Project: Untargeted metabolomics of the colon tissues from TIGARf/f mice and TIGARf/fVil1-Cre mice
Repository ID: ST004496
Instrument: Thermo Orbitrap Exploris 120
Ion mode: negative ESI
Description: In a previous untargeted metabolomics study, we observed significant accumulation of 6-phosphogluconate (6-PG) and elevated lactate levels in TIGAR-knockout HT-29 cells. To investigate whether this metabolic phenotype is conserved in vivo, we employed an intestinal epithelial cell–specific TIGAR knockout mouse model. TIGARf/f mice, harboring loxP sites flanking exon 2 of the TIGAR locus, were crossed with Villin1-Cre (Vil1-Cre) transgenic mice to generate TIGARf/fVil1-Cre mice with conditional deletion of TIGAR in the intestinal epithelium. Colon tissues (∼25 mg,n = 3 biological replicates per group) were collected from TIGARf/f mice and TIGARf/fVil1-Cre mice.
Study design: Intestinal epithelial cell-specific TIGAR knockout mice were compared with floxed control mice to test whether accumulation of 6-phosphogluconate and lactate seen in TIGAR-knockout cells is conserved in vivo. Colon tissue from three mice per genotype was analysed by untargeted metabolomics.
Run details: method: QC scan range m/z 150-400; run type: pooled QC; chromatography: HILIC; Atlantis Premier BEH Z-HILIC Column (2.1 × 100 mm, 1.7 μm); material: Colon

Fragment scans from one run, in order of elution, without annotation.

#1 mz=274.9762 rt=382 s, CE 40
59.0140/773
78.9590/328
141.0169/386
201.0719/5630
202.0788/10000
202.1030/532
203.0871/9897

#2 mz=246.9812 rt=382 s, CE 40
59.0141/828
201.0714/5342
202.0788/10000
203.0872/9873
219.0822/461

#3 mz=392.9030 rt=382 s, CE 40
61.9888/560
201.0712/6001
202.0788/10000
203.0876/9927
278.8722/1007

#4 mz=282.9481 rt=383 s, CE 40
59.0140/1365
78.9592/750
200.9477/384
201.0715/6118
202.0788/9980
203.0871/10000
263.0066/313

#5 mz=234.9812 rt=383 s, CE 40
59.0140/1599
59.0545/309
168.9897/633
201.0714/5796
202.0788/8877
203.0872/10000

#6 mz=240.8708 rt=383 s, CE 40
104.0244/301
201.0714/6426
202.0788/10000
202.9780/361
203.0870/10000
240.8710/980

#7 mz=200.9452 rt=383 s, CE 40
59.0140/10000
72.1013/344
78.9593/720

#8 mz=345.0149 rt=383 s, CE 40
59.0139/2517
141.0171/1969
201.0717/5669
202.0788/10000
203.0874/9819

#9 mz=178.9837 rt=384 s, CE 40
59.0140/4333
85.0296/3938
87.0092/10000
161.0467/6567
178.9845/6060

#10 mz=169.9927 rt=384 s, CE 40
73.8101/10000
102.8817/9990

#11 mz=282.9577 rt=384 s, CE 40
59.0139/1584
78.9592/834
80.9978/303
200.9506/687
201.0351/367
201.0714/5171
202.0788/9507
203.0872/10000

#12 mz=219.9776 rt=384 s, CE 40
61.9884/1650
62.9853/400
78.9581/336
201.0713/5522
202.0788/9976
202.9781/459
203.0873/10000

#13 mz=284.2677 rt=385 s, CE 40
61.9885/490
201.0717/4607
202.0788/10000
203.0871/9375
284.2681/1200

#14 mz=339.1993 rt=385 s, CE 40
96.9700/447
183.0120/478
201.0712/5195
202.0788/8516
203.0872/10000
339.2005/1225

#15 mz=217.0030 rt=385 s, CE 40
59.0140/686
201.0717/5693
202.0788/9644
203.0870/10000

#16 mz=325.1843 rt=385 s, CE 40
183.0122/604
201.0716/4607
202.0788/9966
203.0872/10000
204.2135/316
325.1844/764

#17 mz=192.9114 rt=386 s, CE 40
54.1440/5518
54.4567/5112
59.0141/9463
87.9655/4644
107.2138/4971
110.4932/4387
175.3812/5298
192.9119/10000

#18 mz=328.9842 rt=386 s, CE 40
59.0139/1533
141.0175/779
201.0719/5508
202.0788/9443
202.9778/548
203.0873/10000
219.0805/324
246.9810/579

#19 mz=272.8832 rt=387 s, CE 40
116.9288/4214
201.0715/5415
202.0788/9746
203.0873/10000
272.8834/908

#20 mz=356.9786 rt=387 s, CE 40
59.0139/2520
75.9364/314
82.0093/361
98.9050/320
141.0175/824
192.9734/1215
201.0714/5215
202.0788/10000
203.0870/9814
274.9771/855

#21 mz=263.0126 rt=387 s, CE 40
59.0138/1748
98.9332/330
124.8837/384
141.0169/561
201.0714/5483
202.0557/665
202.0788/10000
203.0870/9038
219.0819/417

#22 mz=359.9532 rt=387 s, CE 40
61.9884/1801
143.9914/724
201.0716/5269
202.0788/9922
203.0871/10000
219.0808/329
233.1815/310

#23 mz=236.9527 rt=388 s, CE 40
59.0141/489
108.8445/316
116.9289/3469
201.0717/5669
202.0788/10000
203.0875/9180

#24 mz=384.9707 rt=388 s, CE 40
201.0716/6582
202.0788/10000
203.0874/9780
219.0834/391

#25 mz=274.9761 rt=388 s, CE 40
59.0140/1201
131.9136/303
141.0168/357
192.9730/389
201.0718/5249
202.0788/9658
203.0867/10000

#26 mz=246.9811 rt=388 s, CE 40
59.0140/1096
161.1892/323
201.0713/4873
202.0788/9595
203.0876/10000

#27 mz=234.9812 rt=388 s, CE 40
59.0140/1781
123.1201/363
168.9891/525
201.0715/4673
202.0788/10000
203.0873/9551
234.9816/429

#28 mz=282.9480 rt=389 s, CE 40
59.0140/1317
78.9592/644
200.9482/729
201.0281/326
201.0713/4741
202.0788/10000
203.0871/9688

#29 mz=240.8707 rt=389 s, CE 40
145.1793/335
181.8342/397
201.0713/5156
202.0788/10000
203.0514/511
203.0872/9976
240.8722/1218

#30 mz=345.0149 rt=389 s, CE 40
59.0139/2610
141.0171/1459
201.0714/5220
202.0788/8315
202.9770/335
203.0869/10000

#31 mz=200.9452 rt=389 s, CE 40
59.0139/10000
95.0870/311
156.1747/331
157.0352/513

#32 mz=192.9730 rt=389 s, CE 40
59.0140/10000
63.0775/4352
80.3062/4555
88.5843/5267
92.5230/4746
93.2628/4717
97.6721/4569

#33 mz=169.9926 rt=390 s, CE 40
66.2719/10000
67.4435/7974
85.7007/8530
139.4637/7744
143.4233/8154

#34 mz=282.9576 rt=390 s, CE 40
59.0140/1029
78.9591/394
200.9476/546
201.0250/356
201.0713/5767
202.0788/8979
202.9783/314
203.0874/10000

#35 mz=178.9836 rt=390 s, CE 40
51.9422/2539
87.0091/10000
115.0300/2561
161.0461/5732
178.9839/4351

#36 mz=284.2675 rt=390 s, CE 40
201.0718/5405
202.0788/8916
203.0875/10000
219.0820/332
284.2682/873

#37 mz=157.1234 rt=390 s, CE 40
59.0141/5426
157.1227/10000

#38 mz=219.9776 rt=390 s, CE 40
61.9884/1265
201.0716/6230
202.0788/9849
203.0870/10000

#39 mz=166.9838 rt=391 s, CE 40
105.1911/1952
138.9527/2778
142.6227/2080
148.9741/10000
166.9841/7822

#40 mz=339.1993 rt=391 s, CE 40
183.0126/422
201.0715/6074
202.0788/9712
203.0873/10000
339.2004/1318

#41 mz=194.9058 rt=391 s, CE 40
117.9292/5269
177.8959/10000

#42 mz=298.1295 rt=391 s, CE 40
97.0715/315
176.1987/303
201.0714/6240
202.0788/9517
203.0870/10000

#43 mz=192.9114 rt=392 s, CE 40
59.0141/4810
174.9010/4229
192.9115/10000

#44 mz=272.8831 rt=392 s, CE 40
116.9286/3604
201.0712/5508
202.0788/10000
202.9755/314
203.0870/9209
272.8843/868

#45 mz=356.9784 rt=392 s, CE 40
56.0600/340
59.0139/2144
141.0175/863
178.1001/317
192.9743/1139
201.0717/5864
202.0788/9443
203.0874/10000
274.9792/656
327.9178/318

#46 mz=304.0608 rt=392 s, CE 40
201.0718/5508
202.0788/10000
203.0873/8950

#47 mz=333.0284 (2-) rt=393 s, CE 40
128.0361/341
201.0715/4841
202.0788/10000
203.0871/9644
232.9563/401

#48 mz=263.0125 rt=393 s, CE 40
59.0140/1093
141.0172/535
201.0710/5503
202.0788/9980
203.0513/383
203.0872/10000
232.0148/319

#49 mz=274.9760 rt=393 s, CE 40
59.0140/1062
96.9705/320
201.0717/5273
202.0788/9375
203.0871/10000

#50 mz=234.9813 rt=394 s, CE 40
59.0140/1487
168.9893/593
201.0718/5962
201.0955/386
202.0788/9360
202.9777/410
203.0871/10000
234.9795/302

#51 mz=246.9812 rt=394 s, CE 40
59.0141/349
201.0720/5249
202.0788/9248
202.9785/428
203.0870/10000
219.0836/365

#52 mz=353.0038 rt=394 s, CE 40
78.9592/308
96.9697/379
201.0713/5044
202.0788/8862
202.9780/450
203.0873/10000
353.0064/314

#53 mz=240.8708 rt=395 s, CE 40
201.0713/5356
202.0788/9922
202.9793/330
203.0872/10000
219.0822/413
240.8718/1198

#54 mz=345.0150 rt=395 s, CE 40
59.0140/2268
141.0170/1584
201.0714/5210
202.0788/10000
203.0872/9692
219.0817/303

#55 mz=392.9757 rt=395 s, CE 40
61.9888/488
201.0715/5415
201.0930/502
202.0788/10000
203.0529/337
203.0876/8745
295.1140/303
392.9765/331

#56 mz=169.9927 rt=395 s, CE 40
54.9517/10000
75.2546/9097
78.7327/9233
109.2095/9902
119.5693/9375

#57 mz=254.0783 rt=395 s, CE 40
201.0714/5503
202.0788/10000
202.9782/691
203.0871/8833

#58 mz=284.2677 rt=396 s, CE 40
138.9275/303
145.0008/354
173.1526/309
201.0717/5493
202.0788/9868
202.9776/363
203.0871/10000
284.2679/1219

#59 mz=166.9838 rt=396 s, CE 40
88.0498/2297
138.9530/2449
148.9736/10000
166.9842/9565

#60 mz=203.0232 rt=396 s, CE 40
59.0138/3846
64.0201/639
196.9543/590
201.0713/10000
